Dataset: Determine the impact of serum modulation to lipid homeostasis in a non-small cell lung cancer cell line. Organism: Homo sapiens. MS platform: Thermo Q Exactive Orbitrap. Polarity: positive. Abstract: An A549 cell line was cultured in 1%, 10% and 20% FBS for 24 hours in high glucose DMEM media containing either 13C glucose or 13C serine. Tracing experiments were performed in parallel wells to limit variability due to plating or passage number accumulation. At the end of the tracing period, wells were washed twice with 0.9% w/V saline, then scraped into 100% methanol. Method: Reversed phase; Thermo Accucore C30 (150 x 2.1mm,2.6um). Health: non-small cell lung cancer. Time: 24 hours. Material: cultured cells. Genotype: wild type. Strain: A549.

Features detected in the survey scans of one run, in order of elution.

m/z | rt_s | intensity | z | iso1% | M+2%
676.640 | 1287 | 3.1e5 | 1 | 44 | 78
644.674 | 1287 | 2.9e5 | 1 | 48 | 99
686.673 | 1287 | 2.9e5 | 1 | 48 | -
684.666 | 1287 | 2.5e5 | 1 | 59 | -
688.680 | 1287 | 2.5e5 | 1 | 41 | 67
680.654 | 1287 | 2.2e5 | 1 | 47 | 94
642.667 | 1287 | 2.1e5 | 1 | 59 | -
674.724 | 1287 | 2.1e5 | 1 | 50 | 83
640.660 | 1287 | 2.0e5 | 1 | 54 | -
652.699 | 1288 | 1.1e5 | - | - | -
605.598 | 1289 | 3.3e5 | 1 | 40 | -
1140.818 | 1290 | 3.2e5 | - | - | -
820.847 | 1290 | 1.6e5 | 1 | 55 | -
1140.318 | 1292 | 4.0e5 | 1 | 38 | -
1137.318 | 1292 | 1.8e5 | 2 | 216 | -
737.572 | 1292 | 2.2e5 | 1 | 47 | -
732.617 | 1293 | 9.2e5 | 1 | 41 | 9
800.715 | 1293 | 1.2e5 | - | - | -
744.653 | 1293 | 5.0e5 | 1 | 45 | -
737.551 | 1293 | 4.1e5 | 1 | 48 | -
716.621 | 1294 | 2.6e5 | 1 | 40 | -
702.594 | 1294 | 2.5e5 | 1 | 32 | -
554.550 | 1294 | 1.4e5 | - | - | -
1290.404 | 1295 | 1.2e5 | 1 | 109 | 88
797.705 | 1297 | 2.1e5 | - | - | -
1174.829 | 1297 | 4.0e5 | 2 | 154 | -
899.729 | 1297 | 2.1e5 | - | - | -
1174.329 | 1298 | 1.6e5 | - | - | -
791.841 | 1298 | 1.2e5 | - | - | -
796.702 | 1299 | 4.1e5 | - | - | -
905.749 | 1299 | 2.8e5 | 1 | 55 | -
531.525 | 1300 | 3.0e5 | 1 | 35 | -
900.733 | 1300 | 2.4e5 | - | - | -
790.837 | 1300 | 1.9e5 | - | - | -
537.506 | 1300 | 9.3e5 | - | - | -
898.726 | 1300 | 4.1e5 | - | - | -
904.746 | 1300 | 2.5e5 | - | - | -
652.661 | 1300 | 1.9e5 | 1 | 47 | -
901.736 | 1301 | 4.0e5 | 1 | 75 | 99
907.756 | 1301 | 1.8e5 | 1 | 56 | 53
538.509 | 1302 | 3.1e5 | - | - | -
843.731 | 1303 | 3.8e5 | 1 | 60 | 32
554.533 | 1304 | 4.9e5 | 1 | 37 | -
505.496 | 1304 | 1.4e5 | - | - | -
1211.338 | 1306 | 1.4e5 | 2 | 194 | -
831.702 | 1307 | 1.2e5 | - | - | -
881.741 | 1308 | 1.6e5 | - | - | -
875.720 | 1310 | 3.2e5 | 1 | 81 | -
887.760 | 1310 | 1.3e5 | - | - | -
877.727 | 1311 | 3.6e5 | 1 | 58 | -
589.517 | 1311 | 3.1e5 | 1 | 44 | -
830.699 | 1311 | 2.0e5 | - | - | -
725.675 | 1311 | 1.8e5 | 1 | 48 | 81
283.263 | 1311 | 1.8e5 | - | - | -
885.753 | 1311 | 1.4e5 | - | - | -
729.689 | 1311 | 1.2e5 | - | - | -
889.767 | 1311 | 1.1e5 | - | - | -
561.573 | 1311 | 3.9e5 | 1 | 40 | -
872.710 | 1311 | 3.1e5 | 1 | 65 | 50
311.294 | 1311 | 2.1e5 | - | - | -
1248.848 | 1313 | 3.1e5 | 2 | 150 | -
879.733 | 1313 | 2.5e5 | 1 | 59 | -
1248.347 | 1313 | 1.2e5 | - | - | -
969.764 | 1314 | 4.3e5 | 1 | 66 | 32
966.753 | 1314 | 1.6e5 | - | - | -
712.645 | 1315 | 7.4e5 | 1 | 47 | 11
943.749 | 1315 | 1.3e5 | 1 | 65 | -
717.600 | 1315 | 1.2e5 | 1 | 45 | -
908.821 | 1318 | 1.3e5 | 1 | 84 | 68
887.689 | 1319 | 2.3e5 | 1 | 68 | -
906.813 | 1319 | 1.3e5 | - | - | -
907.816 | 1319 | 1.3e5 | - | - | -
905.810 | 1319 | 1.2e5 | - | - | -
636.665 | 1320 | 1.7e5 | 1 | 43 | -
904.805 | 1320 | 1.2e5 | - | - | -
1285.357 | 1320 | 1.1e5 | 2 | 243 | -
995.779 | 1321 | 1.2e5 | 1 | 74 | -
842.725 | 1322 | 1.4e5 | - | - | -
858.694 | 1323 | 1.3e5 | 1 | 56 | -
600.556 | 1323 | 1.7e5 | 1 | 44 | -
551.521 | 1325 | 1.3e5 | - | - | -
545.540 | 1328 | 2.1e5 | - | - | -
1322.867 | 1328 | 2.0e5 | 2 | 191 | -
972.783 | 1328 | 1.8e5 | - | - | -
945.764 | 1328 | 1.7e5 | 1 | 72 | 59
522.560 | 1330 | 1.7e5 | - | - | -
968.769 | 1330 | 1.3e5 | - | - | -
736.647 | 1330 | 1.1e6 | 1 | 51 | 10
486.456 | 1330 | 6.3e5 | 1 | 26 | -
500.472 | 1330 | 4.9e5 | 1 | 32 | -
971.779 | 1330 | 3.3e5 | - | - | -
752.621 | 1330 | 2.4e5 | 1 | 46 | -
512.472 | 1331 | 8.9e5 | 1 | 32 | -
756.701 | 1331 | 5.5e5 | - | - | -
778.636 | 1331 | 4.3e5 | 1 | 46 | -
785.738 | 1331 | 3.5e5 | 1 | 49 | -
730.685 | 1331 | 2.7e5 | - | - | -
832.884 | 1331 | 1.5e5 | 1 | 68 | -
877.759 | 1331 | 2.1e5 | 1 | 61 | 99
875.751 | 1331 | 1.9e5 | 1 | 58 | -
873.746 | 1331 | 1.2e5 | - | - | -
869.733 | 1332 | 3.1e5 | 1 | 73 | 46
901.768 | 1332 | 1.1e5 | 1 | 63 | -
895.748 | 1333 | 4.6e5 | 1 | 69 | -
866.723 | 1333 | 1.8e5 | 1 | 65 | -
892.739 | 1334 | 2.1e5 | 1 | 56 | -
903.774 | 1334 | 1.1e5 | 1 | 60 | 91
633.629 | 1337 | 1.9e5 | 1 | 47 | -
724.717 | 1337 | 1.2e5 | 1 | 46 | -
921.764 | 1339 | 2.0e5 | - | - | -
1396.886 | 1341 | 1.3e5 | 2 | 193 | -
582.563 | 1343 | 3.7e5 | - | - | -
566.541 | 1346 | 1.7e5 | - | - | -
755.713 | 1348 | 1.7e5 | - | - | -
753.706 | 1348 | 1.3e5 | 1 | 53 | -
565.538 | 1348 | 5.2e5 | - | - | -
533.527 | 1348 | 1.4e5 | - | - | -
745.707 | 1349 | 3.3e5 | 1 | 58 | -
1002.749 | 1349 | 2.1e5 | 1 | 76 | 35
994.785 | 1349 | 7.9e5 | 1 | 69 | 40
883.749 | 1349 | 1.2e5 | - | - | -
979.806 | 1350 | 5.4e5 | 1 | 62 | 109
983.819 | 1350 | 4.3e5 | 1 | 49 | 46
795.717 | 1350 | 1.5e5 | - | - | -
583.566 | 1350 | 1.5e5 | - | - | -
977.800 | 1351 | 4.4e5 | 1 | 69 | -
976.797 | 1351 | 2.4e5 | - | - | -
976.734 | 1351 | 1.3e5 | - | - | -
968.769 | 1351 | 4.5e5 | 1 | 65 | -
910.771 | 1352 | 1.1e5 | - | - | -
740.676 | 1353 | 9.0e5 | 1 | 43 | -
311.294 | 1353 | 1.7e5 | - | - | -
617.547 | 1353 | 1.6e5 | 1 | 40 | -
766.691 | 1353 | 1.3e5 | 1 | 59 | -
745.631 | 1353 | 1.3e5 | 1 | 56 | -
612.592 | 1353 | 8.4e5 | 1 | 37 | 7
821.733 | 1353 | 1.3e5 | - | - | -
559.556 | 1355 | 2.2e5 | - | - | -
628.373 | 1356 | 1.2e5 | - | - | -
731.704 | 1357 | 1.3e5 | 1 | 50 | 57
727.690 | 1357 | 1.2e5 | 1 | 63 | 100
907.763 | 1362 | 2.0e5 | - | - | -
906.760 | 1362 | 1.7e5 | - | - | -
1004.764 | 1363 | 1.5e5 | 1 | 90 | 42
996.800 | 1363 | 6.2e5 | 1 | 79 | -
944.769 | 1363 | 2.7e5 | 1 | 68 | -
978.751 | 1363 | 1.2e5 | - | - | -
874.930 | 1363 | 1.1e5 | 1 | 71 | -
970.785 | 1364 | 5.8e5 | 1 | 70 | -
947.779 | 1364 | 2.8e5 | 1 | 69 | -
903.751 | 1364 | 2.6e5 | - | - | -
905.757 | 1365 | 2.7e5 | - | - | -
978.811 | 1365 | 1.8e5 | - | - | -
902.747 | 1365 | 1.5e5 | - | - | -
981.821 | 1365 | 3.9e5 | 1 | 60 | 95
979.815 | 1365 | 3.3e5 | 1 | 74 | -
985.835 | 1366 | 2.5e5 | 1 | 62 | 51
891.783 | 1366 | 1.3e5 | - | - | -
540.503 | 1366 | 9.7e5 | 1 | 35 | 7
784.732 | 1366 | 7.6e5 | - | - | -
806.667 | 1366 | 5.7e5 | 1 | 50 | 15
813.769 | 1366 | 4.6e5 | 1 | 47 | -
500.472 | 1366 | 2.9e5 | 1 | 32 | -
977.808 | 1366 | 2.4e5 | - | - | -
904.754 | 1366 | 1.9e5 | - | - | -
885.762 | 1366 | 1.8e5 | 1 | 51 | 83
925.724 | 1366 | 1.8e5 | 1 | 70 | -
789.687 | 1366 | 1.2e5 | - | - | -
929.799 | 1367 | 5.7e5 | 1 | 66 | -
935.819 | 1367 | 4.9e5 | 1 | 55 | -
934.816 | 1367 | 4.0e5 | - | - | -
589.602 | 1367 | 2.9e5 | 1 | 41 | -
900.741 | 1367 | 2.6e5 | 1 | 57 | -
912.753 | 1367 | 1.5e5 | - | - | -
780.707 | 1367 | 1.3e5 | - | - | -
884.756 | 1367 | 1.3e5 | - | - | -
889.778 | 1367 | 1.2e5 | - | - | -
844.737 | 1367 | 1.1e5 | 1 | 59 | -
904.726 | 1367 | 1.1e5 | - | - | -
931.806 | 1367 | 6.5e5 | 1 | 61 | 102
928.734 | 1367 | 4.4e5 | 1 | 61 | 41
910.746 | 1367 | 1.9e5 | - | - | -
944.708 | 1367 | 1.3e5 | 1 | 67 | -
399.250 | 1367 | 1.2e5 | - | - | -
367.268 | 1367 | 1.2e5 | - | - | -
901.778 | 1368 | 8.9e5 | 1 | 83 | -
899.709 | 1368 | 1.7e5 | 1 | 53 | -
909.805 | 1369 | 1.1e6 | 1 | 43 | 56
896.763 | 1369 | 4.5e5 | - | - | -
887.802 | 1369 | 4.3e5 | 1 | 50 | 73
863.690 | 1369 | 4.2e5 | 1 | 65 | -
902.720 | 1369 | 3.3e5 | 1 | 73 | -
917.831 | 1369 | 2.5e5 | 1 | 76 | 82
939.833 | 1369 | 1.4e5 | - | - | -
893.761 | 1369 | 1.4e5 | - | - | -
298.082 | 1369 | 1.2e5 | - | - | -
914.759 | 1369 | 1.2e5 | - | - | -
892.758 | 1369 | 1.2e5 | - | - | -
879.775 | 1369 | 7.1e5 | 1 | 60 | 85
908.744 | 1369 | 1.5e5 | 1 | 75 | -
